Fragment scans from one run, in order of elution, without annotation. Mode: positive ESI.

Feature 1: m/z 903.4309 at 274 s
155.0701:100 217.1068:39 259.1074:32 173.0808:30 433.2062:24 193.0970:24 365.1701:20 149.0709:18 111.0443:16 649.3060:12 261.1332:12 156.0734:8 213.1021:8 581.2693:7 129.0546:7 231.1125:6 389.1801:6 260.1103:6 303.1333:6 83.0497:6 434.2095:5 650.3109:5 175.0526:5 175.0867:5 477.2333:4 215.1176:4 366.1809:4 218.1103:4 797.3687:4 89.0601:4 903.4383:3 199.0962:3 241.0970:3 127.0770:3 255.1336:3 475.2080:3

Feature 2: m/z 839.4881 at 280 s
240.2319:100 423.2884:23 241.2354:17 155.0701:16 173.0809:8 424.2911:6 217.1068:6 111.0456:3 89.0611:2

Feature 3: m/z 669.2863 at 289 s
155.0701:100 219.0762:71 217.1069:48 173.0808:45 389.1800:22 111.0443:19 261.1329:18 669.2864:12 433.2064:11 281.1129:11 220.0795:10 325.1389:10 156.0734:10 435.1745:10 237.0866:8 83.0496:7 263.1023:6 129.0546:6 218.1101:6 477.2328:5 390.1832:5 89.0602:5 107.0705:4 127.0754:4 174.0841:4 199.0963:4 101.0601:3 391.1462:3 175.0503:3 347.1594:3 345.1533:3 436.1783:3 193.0974:3 262.1359:3 434.2094:3 201.0654:3

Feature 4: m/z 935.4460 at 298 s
935.4445:100 155.0701:1

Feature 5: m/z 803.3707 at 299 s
803.3660:100 155.0702:2 200.2368:1 173.0811:1

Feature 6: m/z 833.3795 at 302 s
155.0702:100 173.0808:43 111.0443:42 833.3773:41 217.1069:35 129.0547:19 229.1069:14 433.2065:13 83.0497:10 156.0735:9 389.1799:8 101.0601:6 147.0651:6 127.0754:5 175.0750:5 649.3052:5 123.0806:4 218.1102:4 174.0839:4 199.0963:4 185.0806:3 261.1329:3 345.1537:3 434.2096:3 147.0800:3 371.1693:3 605.2795:2 112.0477:2 149.0961:2 401.1790:2 247.0960:2

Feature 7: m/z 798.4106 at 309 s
155.0702:100 173.0808:33 217.1069:31 433.2066:18 693.3323:17 261.1331:14 111.0444:14 649.3060:11 156.0736:10 694.3353:8 389.1799:7 137.0597:6 129.0548:5 477.2332:5 199.0964:5 83.0505:5 650.3084:4 434.2090:4 89.0602:4 127.0754:4 605.2810:4 218.1104:3 675.3242:3 174.0843:3 181.0857:3 113.0612:3 101.0600:2 109.0652:2 345.1547:2 287.1487:2

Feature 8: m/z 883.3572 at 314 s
883.3571:100 155.0701:10 217.1068:4 173.0808:4 219.0762:3 735.2912:3 709.3152:2 433.2054:2 111.0442:2 389.1796:1 268.2634:1 717.2844:1 561.2540:1 261.1328:1 736.2950:1 475.2072:1 647.2390:1 691.3046:1 621.2635:1 710.3134:1 405.1660:1 431.1468:1 839.3710:1 149.0727:1 543.2525:1 605.2899:1 718.3017:1 473.2087:1 129.0561:1 435.1837:1 83.0504:1 840.3849:1 89.0611:1

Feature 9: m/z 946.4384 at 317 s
155.0701:100 219.0762:42 217.1069:41 173.0808:32 433.2063:23 111.0443:16 649.3055:11 929.4096:10 261.1328:9 281.1126:8 259.1077:8 156.0736:8 129.0547:7 389.1807:7 930.4141:7 233.1284:6 435.1747:6 215.1213:6 220.0796:5 149.0710:5 434.2101:5 325.1458:5 83.0505:4 650.3099:4 199.0963:4 218.1102:4 89.0603:4 263.1073:4 107.0706:4 607.2524:3 251.0801:3 174.0867:3 127.0754:3 123.0933:3 193.1001:3 268.2679:3

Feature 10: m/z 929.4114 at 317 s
155.0702:100 217.1069:35 173.0808:30 219.0763:26 111.0443:14 433.2066:14 261.1329:9 89.0611:7 156.0757:7 649.3082:6 389.1806:6 129.0548:6 83.0496:5 929.4095:5 199.0964:4 325.1398:4 913.4617:4 127.0755:3 281.1132:3 435.1840:3 218.1139:3 107.0706:3 101.0613:3 220.0832:3 137.0597:3 650.3090:2 174.0868:2 133.0859:2 434.2089:2 477.2316:2 605.2944:2 390.1907:2

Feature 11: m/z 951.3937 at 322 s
951.3934:100 907.4047:3 908.4053:1 155.0701:1 777.3530:1 759.3397:1 543.2401:1 473.1989:1 475.2045:1 778.3606:1 689.2978:1

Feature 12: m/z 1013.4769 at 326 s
155.0702:100 259.1075:36 173.0808:27 217.1070:25 111.0443:18 303.1335:12 193.0972:12 231.1126:9 433.2065:9 1013.4687:9 361.1167:8 149.0709:7 156.0735:7 241.0969:7 129.0547:6 365.1704:6 389.1801:6 261.1332:6 83.0497:6 260.1110:6 475.2061:5 251.0800:5 213.1021:5 997.4846:5 175.0503:4 519.2331:4 127.0755:4 649.3054:4 691.3077:3 199.0966:3 347.1596:3 285.1231:3 218.1102:3 215.1180:2 581.2712:2 89.0603:2

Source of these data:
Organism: Homo sapiens
Instrument: Q Exactive
Study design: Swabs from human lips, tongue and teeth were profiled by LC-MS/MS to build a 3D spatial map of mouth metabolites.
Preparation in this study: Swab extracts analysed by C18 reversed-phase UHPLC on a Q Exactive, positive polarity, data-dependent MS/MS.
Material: mouth swab
Method: C18 RP-UHPLC, Q Exactive, positive mode
Study: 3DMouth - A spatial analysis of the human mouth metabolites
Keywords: Human, Swab, Mouth, Teeth
Repository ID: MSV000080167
